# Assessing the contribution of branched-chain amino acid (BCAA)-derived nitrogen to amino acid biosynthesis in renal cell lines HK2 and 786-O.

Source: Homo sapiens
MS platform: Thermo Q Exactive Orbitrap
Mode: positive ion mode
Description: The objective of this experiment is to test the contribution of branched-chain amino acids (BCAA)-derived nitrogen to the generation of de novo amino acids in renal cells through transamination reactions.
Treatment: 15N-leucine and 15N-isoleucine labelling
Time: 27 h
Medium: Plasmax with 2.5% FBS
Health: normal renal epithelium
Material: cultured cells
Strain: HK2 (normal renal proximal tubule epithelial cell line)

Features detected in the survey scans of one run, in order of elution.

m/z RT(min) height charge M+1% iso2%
422.325 1.43 1.1e6 1 26 -
628.192 1.43 1.1e6 1 60 51
81.392 1.43 1.0e6 - - -
742.534 1.43 9.6e5 1 50 -
391.256 1.43 8.7e5 - - -
702.209 1.43 7.8e5 3 116 -
121.028 1.43 7.1e5 - - -
740.518 1.43 6.4e5 1 49 -
449.336 1.43 6.0e5 1 46 -
690.504 1.43 5.8e5 - - -
703.211 1.43 4.7e5 1 67 -
626.212 1.43 4.7e5 - - -
745.008 1.43 4.0e5 - - -
552.194 1.43 3.7e5 - - -
638.402 1.43 3.6e5 1 57 -
429.238 1.43 3.6e5 - - -
700.230 1.43 3.5e5 3 157 -
714.500 1.43 3.4e5 - - -
686.176 1.43 3.2e5 - - -
494.171 1.43 3.0e5 - - -
490.327 1.43 3.0e5 - - -
674.506 1.43 2.7e5 - - -
572.362 1.43 2.7e5 - - -
320.242 1.43 2.2e5 - - -
688.488 1.43 2.2e5 - - -
738.538 1.43 2.1e5 - - -
628.424 1.43 1.8e5 - - -
656.454 1.43 1.4e5 - - -
463.129 1.45 1.1e6 1 44 23
719.464 1.45 1.1e6 2 75 -
653.424 1.45 1.1e6 2 58 -
371.100 1.45 1.0e6 1 29 -
392.184 1.45 9.9e5 1 25 -
167.033 1.45 9.7e5 - - -
741.476 1.45 9.5e5 2 87 -
742.571 1.45 9.3e5 1 52 -
297.081 1.45 8.8e5 - - -
587.385 1.45 8.1e5 2 48 -
728.555 1.45 6.3e5 1 56 -
452.320 1.45 6.0e5 - - -
526.394 1.45 5.5e5 - - -
618.398 1.45 5.0e5 1 41 -
378.283 1.45 4.9e5 - - -
454.291 1.45 4.8e5 - - -
422.310 1.45 4.6e5 - - -
445.118 1.45 4.6e5 - - -
468.315 1.45 4.6e5 - - -
526.429 1.45 4.5e5 - - -
436.341 1.45 4.4e5 - - -
690.457 1.45 4.0e5 - - -
540.372 1.45 3.9e5 - - -
616.388 1.45 3.6e5 1 49 -
510.362 1.45 3.6e5 - - -
610.415 1.45 3.4e5 - - -
570.419 1.45 3.3e5 - - -
705.447 1.45 3.2e5 - - -
97.820 1.45 3.2e5 - - -
726.456 1.45 3.1e5 - - -
614.444 1.45 3.0e5 - - -
645.429 1.45 2.9e5 - - -
623.415 1.45 2.9e5 - - -
375.158 1.45 2.8e5 - - -
81.170 1.45 2.8e5 - - -
682.428 1.45 2.6e5 - - -
584.398 1.45 2.6e5 - - -
403.231 1.45 2.4e5 - - -
722.997 1.45 2.3e5 - - -
436.325 1.45 2.2e5 - - -
595.382 1.45 2.2e5 - - -
406.351 1.45 2.1e5 - - -
658.507 1.45 2.1e5 - - -
528.335 1.45 1.9e5 - - -
716.475 1.45 1.8e5 - - -
736.510 1.45 1.6e5 - - -
223.063 1.47 1.0e6 - - -
631.412 1.47 9.1e5 2 60 -
482.367 1.47 8.8e5 1 30 -
698.464 1.47 7.7e5 - - -
408.294 1.47 7.5e5 - - -
113.132 1.47 7.4e5 - - -
378.320 1.47 6.9e5 - - -
609.399 1.47 6.9e5 2 71 -
81.505 1.47 6.8e5 - - -
742.489 1.47 6.5e5 1 42 -
364.268 1.47 6.0e5 - - -
654.439 1.47 5.9e5 - - -
482.403 1.47 5.7e5 - - -
81.504 1.47 5.5e5 - - -
438.377 1.47 5.4e5 - - -
422.346 1.47 5.2e5 - - -
728.518 1.47 5.2e5 1 62 -
261.147 1.47 5.1e5 - - -
394.351 1.47 4.7e5 - - -
692.519 1.47 4.7e5 - - -
570.455 1.47 4.6e5 - - -
406.136 1.47 4.5e5 - - -
733.481 1.47 4.4e5 2 57 -
512.341 1.47 4.3e5 - - -
711.466 1.47 4.0e5 2 68 -
424.361 1.47 4.0e5 - - -
